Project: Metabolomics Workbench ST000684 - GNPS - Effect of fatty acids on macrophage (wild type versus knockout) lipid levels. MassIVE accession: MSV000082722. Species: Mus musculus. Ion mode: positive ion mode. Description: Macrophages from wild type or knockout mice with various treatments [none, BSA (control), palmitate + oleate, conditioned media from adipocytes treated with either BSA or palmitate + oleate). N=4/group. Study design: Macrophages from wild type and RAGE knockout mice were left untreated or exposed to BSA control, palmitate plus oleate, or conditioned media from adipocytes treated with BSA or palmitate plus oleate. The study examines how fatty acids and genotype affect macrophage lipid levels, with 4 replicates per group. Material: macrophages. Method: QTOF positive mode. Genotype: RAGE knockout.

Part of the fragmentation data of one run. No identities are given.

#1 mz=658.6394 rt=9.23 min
640.6277;999
360.3523;163
658.6437;105

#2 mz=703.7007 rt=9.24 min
703.6927;999
184.0720;109
255.2098;16
685.6714;15
605.5739;14
643.6326;13
559.4538;12
685.5698;10
425.2239;10
671.6277;9
344.2561;8
344.2673;8
671.6752;8
640.6416;6
520.5003;5

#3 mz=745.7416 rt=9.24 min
745.7330;999
88.1128;391
680.6210;84
604.5195;71
88.0783;42
604.5502;35
601.5143;33
710.4952;30
630.5645;27
685.6364;24
630.5403;21
727.6786;21
641.6345;21
405.3603;20
184.0709;19
630.5253;18
605.5275;18
695.6702;17
685.6744;17
685.6107;15
89.0714;14
398.3501;13
727.7493;12
641.6075;11
353.2192;11
87.0584;8

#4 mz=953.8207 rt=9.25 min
640.6276;999
279.1588;258
675.6650;210
360.3504;84
205.0850;81
149.0234;68
658.6375;30
846.5356;12
296.1826;11

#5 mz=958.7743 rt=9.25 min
680.6210;999
958.7792;490
301.1414;249
663.4637;12

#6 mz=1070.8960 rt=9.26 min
1070.8868;999
680.6196;632
413.2650;581
1034.9500;36
663.4487;24
414.2703;20
681.6163;19
1034.9104;18
184.0726;14
969.8140;10
969.8543;9
411.9555;9
1012.8257;8
1035.0021;7
681.6590;7
678.4347;7
664.4637;7

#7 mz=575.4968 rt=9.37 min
575.5029;999
279.1594;164
280.1631;160
149.0233;140
205.0862;83
206.0889;45
150.0260;44
296.1843;7
297.1866;7
237.2254;5

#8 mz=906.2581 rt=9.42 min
906.2581;999
429.0886;160
355.0689;109
341.0199;40
281.0526;34
221.0824;28
605.4667;20
819.5237;15
579.5373;14
889.2269;14
871.7643;14
651.1513;11
629.5459;10
207.0325;10
503.1067;10
615.4952;9
400.9838;8
295.1018;8
147.0637;8
415.0434;8
889.7709;7
489.0624;6
903.3873;6
889.2528;6
604.5457;6
853.8256;6
507.4395;6
633.5204;5
633.4986;5
577.1143;5

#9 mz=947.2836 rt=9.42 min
947.2925;999
59.0642;37
817.6371;20
817.5904;16
912.9191;11
828.5394;11
818.5985;11
674.3636;10
930.7910;8
887.5301;8
789.6933;8
930.5175;6
887.5826;5

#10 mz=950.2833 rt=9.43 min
950.2909;999
915.7936;100
890.4259;67
890.5285;55
933.7759;49
672.6555;43
915.7408;40
552.5028;35
59.0647;34
672.6238;33
890.6949;32
156.1143;31
553.0130;28
818.6423;27
915.8552;22
932.8784;20
941.1390;16
890.5875;16
805.6001;15
933.7429;12
519.3005;12
898.4582;12
897.7476;12
890.6263;12
868.5096;12
850.6293;12
826.5682;12
818.6017;11
430.3549;11
102.1295;10
553.5248;9

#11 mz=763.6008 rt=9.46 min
763.5994;999
578.5241;123
731.5721;54
184.0733;25
579.5351;19
577.5299;17
735.6115;15
681.6239;13
746.7468;12
703.5942;12
745.7245;10
370.3549;8
639.4875;7
745.6119;6
649.5102;6
616.1740;6
627.4623;6
746.7066;6
727.4835;5

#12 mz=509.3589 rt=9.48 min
509.3605;999
197.0807;277
237.1085;96
491.3680;73
492.2931;57
263.1317;45
181.0820;42
119.0289;36
355.2198;32
459.3399;30
243.2112;21
151.0781;21
231.1075;21
211.0972;20
59.0605;19
335.2168;19
118.1214;17
109.1037;16
189.1707;14
301.1392;12
273.1596;11
217.1880;10
174.1352;9
159.1103;9
149.1275;8
123.1177;8
273.1421;6

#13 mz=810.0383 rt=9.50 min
184.0731;999
625.5250;844
793.5383;367
758.5797;239
208.0023;218
792.7662;217
775.7504;215
774.6121;188
88.1132;172
792.6432;163
759.5847;159
733.4461;157
792.7132;149
630.6469;145
751.5322;132
551.4847;113
537.4660;112
792.7463;109
777.6720;108
775.6541;107
759.6251;106
666.5027;100
551.4549;91
793.5731;81
778.6622;81
777.7291;81
760.7050;80
696.7374;76
578.5387;70
59.0625;67
255.0216;62
392.2839;57
793.6188;54
775.6367;54

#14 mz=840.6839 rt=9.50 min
655.5630;999
823.7280;123
763.5031;73
775.5345;52
782.5721;46
793.5566;46
753.4855;29
767.7099;27
823.6113;25
402.3051;22
775.5660;22
551.4953;19
197.0784;17
654.5686;16
753.5455;15
543.4418;15
793.5292;15
526.3126;13
203.1794;12
653.5506;12
237.1099;11
175.1537;11
389.3022;11
191.1822;11
822.8534;10
523.2464;10
805.7251;10
341.3065;10

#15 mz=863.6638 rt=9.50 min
863.6642;999
69.0467;33
590.4890;31
846.7336;29
578.5237;26
589.4840;25
781.6406;22
831.6320;22
591.4901;20
803.4903;18
678.5645;14
744.6332;14
550.4908;12
781.7590;12
552.4888;12
810.7980;11
563.4773;10
207.9902;9
576.5025;9
564.4692;9
335.1922;9
846.6970;8
473.3339;8
221.0437;7
549.4904;7
798.6088;7
577.5098;7
656.5742;6
655.5836;6
617.5137;6
197.0807;6
356.1914;6
551.5079;6
235.0962;6
846.7201;5
828.7000;5

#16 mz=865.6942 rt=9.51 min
592.5048;999
848.7436;948
591.5012;437
552.5132;258
805.6013;254
551.5048;158
680.5599;133
550.4836;120
594.5143;112
564.4611;93
848.8044;79
787.6128;67
71.0618;59
549.4945;56
59.0620;53
565.4858;53
520.4346;47
578.5291;45
69.0495;43
830.6860;39
734.6420;37
721.4842;37
537.4966;36
830.7271;29
805.6633;29
581.1931;25
563.4531;24
531.4921;24
519.4243;23
279.2284;23
251.2244;22
566.4818;20

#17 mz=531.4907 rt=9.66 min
531.4875;999
494.9389;46
123.1158;43
495.4407;24
494.9745;14
513.2180;9
460.4138;6

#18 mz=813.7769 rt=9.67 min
813.7768;999
628.5404;106
184.0713;60
197.0815;18
795.6975;13
207.9984;11
722.6885;11
796.6443;9
629.5445;9
740.6927;8
606.5436;7
629.5720;6
237.1124;5

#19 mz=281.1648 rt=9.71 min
151.0278;999
150.0269;824
149.0231;614
281.1653;249
207.0913;165
206.0880;66
205.0842;41
122.0324;39
123.0327;34
121.0301;30
239.1500;14
93.0359;14
57.0722;10
65.0411;10
94.0403;10

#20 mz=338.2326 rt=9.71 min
59.0628;999
60.0833;371
279.1547;227
321.3192;213
60.0665;172
321.2044;107
88.1149;105
303.3066;99
149.0240;91
205.0896;81
256.2614;61
111.0782;60
69.0724;55
320.9410;45
57.0729;43
280.1673;42
280.2712;42
279.0085;42
278.2240;42
255.1501;40
198.1802;40
107.0875;39
67.0600;39
109.1010;38
212.1978;37
321.2592;34
95.0892;34
83.0856;31
149.1356;31
254.1467;30
128.1066;29
114.0913;27
97.0651;25
97.1041;25
60.0565;24
88.0793;24

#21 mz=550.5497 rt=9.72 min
533.5289;999
490.2593;308
255.2378;160
533.5675;103
531.8294;103
219.2065;99
533.3750;77
317.1022;59
169.1941;58
237.2294;51
533.4973;51
515.3107;51
515.5030;51
149.1288;41
149.0129;41
135.1159;39
88.1144;31
123.1160;25
490.2340;25
237.2203;17
157.1233;14

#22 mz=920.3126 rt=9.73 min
920.3149;999
601.5236;238
885.7925;189
885.7422;184
221.0831;150
885.7665;131
902.8265;113
295.1034;111
860.5858;111
903.7733;99
860.6235;83
605.5651;81
603.5347;81
545.5121;77
800.5654;67
369.1163;67
647.5592;66
903.8651;64
577.5280;57
885.8480;56
885.5078;56
860.4455;55
605.5414;52
681.2764;49
867.7913;42
842.5648;41
825.4700;41
443.1349;40
281.0539;40

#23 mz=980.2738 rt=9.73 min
980.2797;999
429.0956;100
503.1057;92
355.0701;86
281.0495;60
221.0836;25
341.0271;22
945.8637;17
963.2760;15
415.0216;15
920.5398;14
207.0321;14
945.8152;14
920.6961;12
295.0944;12
369.1344;10
963.2457;8
963.8013;8
962.8752;8
920.6671;8
945.7878;8
651.1288;7
898.7302;6
489.0545;6
266.9991;6
369.1131;5

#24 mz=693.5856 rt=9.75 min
578.5212;999
693.5938;517
414.2675;395
415.2720;350
413.2652;187
302.1428;127
301.1393;124
676.6979;106
59.0632;50
303.1470;49
577.5132;36
579.5275;33
676.4921;32
437.1994;29
676.5148;26
658.6791;23
658.3600;17
579.5479;16
658.6531;15
576.6541;15
582.2201;15
552.5017;13
582.2387;12
266.2534;12
393.2436;11

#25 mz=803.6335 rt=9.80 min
413.2664;999
803.6318;697
743.4570;30
743.6274;28
301.1419;20
785.6769;15
414.2667;13
521.5120;10

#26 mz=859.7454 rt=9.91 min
859.7504;999
59.0630;26
764.4951;10
207.9964;10
799.4406;10
794.5530;9
603.5239;9
785.7114;7
776.5383;7
563.5496;6
841.8403;6
652.5516;5

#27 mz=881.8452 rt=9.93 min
864.6967;999
197.0805;987
881.8433;213
198.0837;207
846.6831;128
237.1114;90
149.1315;72
782.6187;54
263.1276;48
832.6655;45
163.1478;44
668.6204;44
177.1634;44
135.1165;42
251.1281;39
203.1795;39
714.5516;36
231.1011;34
189.1633;34
123.1166;33
217.1949;32
121.1009;32
672.5089;31
191.1785;28
181.0856;28
175.1474;28
109.1011;28
161.1320;27
604.4429;27
238.1155;27
614.5731;27
147.1159;27
740.5754;26
219.1018;26
231.2095;25
646.4886;25

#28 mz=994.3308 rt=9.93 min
994.3328;999
221.0845;112
649.5193;98
369.1218;96
295.1027;93
281.0504;34
977.3073;21
673.5271;20
207.0332;19
443.1429;16
147.0662;12
355.0724;12
977.7726;10
647.4873;7
977.7440;7
695.5215;5
851.7032;5
311.2337;5

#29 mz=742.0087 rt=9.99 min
742.0098;999
577.8527;262
659.9280;114
627.5453;28
627.5188;18
725.4862;10
668.6345;8
578.8622;7
725.5173;7
576.8663;6
706.6703;6
658.9208;5

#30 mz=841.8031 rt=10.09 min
841.8113;999
656.5656;100
750.7248;19
657.5648;14
768.7073;12
839.1287;10
750.6959;10
184.0691;10
783.5503;8
776.5782;8
823.8624;8
794.5139;8
776.5262;7
764.5156;7
823.8134;6
783.5952;5

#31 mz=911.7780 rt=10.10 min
911.7795;999
818.5229;58
826.6859;57
894.6456;41
826.7154;34
59.0620;32
832.5206;19
860.6082;19
901.7173;18
832.5451;18
848.5601;17
851.7192;15
818.4865;14
594.2483;13
851.4846;11
829.7507;9
327.9623;8
878.5934;8
853.7217;7
853.7795;7
808.7802;7
655.5041;7
864.5710;6
833.5463;6
826.7480;6
819.5107;6
818.5695;6
795.7576;5

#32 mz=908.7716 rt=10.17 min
908.7771;999
563.5023;232
891.7454;43
609.4928;28
826.6874;22
873.8342;17
826.7201;14
890.8210;13
623.4949;13
635.5113;13
649.5334;12
311.2403;9
293.2225;9
649.5118;9
891.8466;9
313.2754;8
859.8547;7
857.8017;7
623.5217;7
325.2635;7
131.0919;7
639.5206;6
637.5209;6
635.4682;6
873.7399;6

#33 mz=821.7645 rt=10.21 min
550.4896;999
548.4773;598
552.5073;580
549.4870;512
524.4787;319
551.5042;312
547.4661;271
523.4738;227
576.5048;140
522.4552;115
578.5251;108
575.5063;101
313.2715;79
744.6240;56
786.6720;54
521.4610;50
577.5280;48
536.4728;47
564.5111;47
804.7490;46
786.7964;36
576.5251;33
314.2761;32
819.0824;30
263.2409;25
734.5716;25
563.4888;25

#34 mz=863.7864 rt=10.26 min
863.7821;999
828.7596;342
725.6996;132
59.0626;32
590.5138;19
577.5121;18
564.4982;18
563.4916;17
724.7004;16
846.7343;15
604.5361;12
591.5150;12
578.5319;10
781.7762;9
563.5174;9
564.5353;9
592.5395;9
603.5334;8
839.7271;8
803.7544;7
659.6495;7
684.6674;7
123.1153;7
846.8050;7
605.5421;6
803.7000;6
589.4995;6
588.5113;6
566.5128;6
591.5388;6
576.5009;6
846.7621;5
755.7129;5

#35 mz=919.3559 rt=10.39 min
919.3530;999
614.8941;862
613.8906;655
615.9039;214
612.8882;138
916.4163;39
616.8984;17
616.5236;17
611.9341;11

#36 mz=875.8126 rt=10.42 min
576.5067;999
602.5217;826
578.5211;569
575.5027;535
604.5369;517
601.5185;364
577.5165;323
858.7593;269
603.5319;224
552.5102;139
574.4898;85
551.5051;82
550.4923;60
630.5566;54
858.9133;51
840.7516;46
573.4880;40
549.4847;36
339.2871;32
872.9903;25
857.7204;23
263.2374;21

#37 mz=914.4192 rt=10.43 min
610.8720;999
609.8657;899
611.8777;873
612.8847;616
613.8913;305
608.8625;132
614.8932;47
911.4009;27

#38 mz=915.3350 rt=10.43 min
915.3312;999
611.8774;694
610.8711;655
612.8834;541
613.8904;286
609.8662;126
614.8963;48
912.4071;22
608.8649;9

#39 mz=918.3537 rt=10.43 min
918.3500;999
613.8897;948
614.8979;376
612.8844;357
615.8941;69
611.9082;52
915.4180;38
615.5198;33

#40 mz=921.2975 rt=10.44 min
921.2996;999
615.8981;127
616.9009;116
614.8951;80
613.8922;29
633.8575;12
632.8499;11
918.3544;10
612.8810;10
611.8765;8
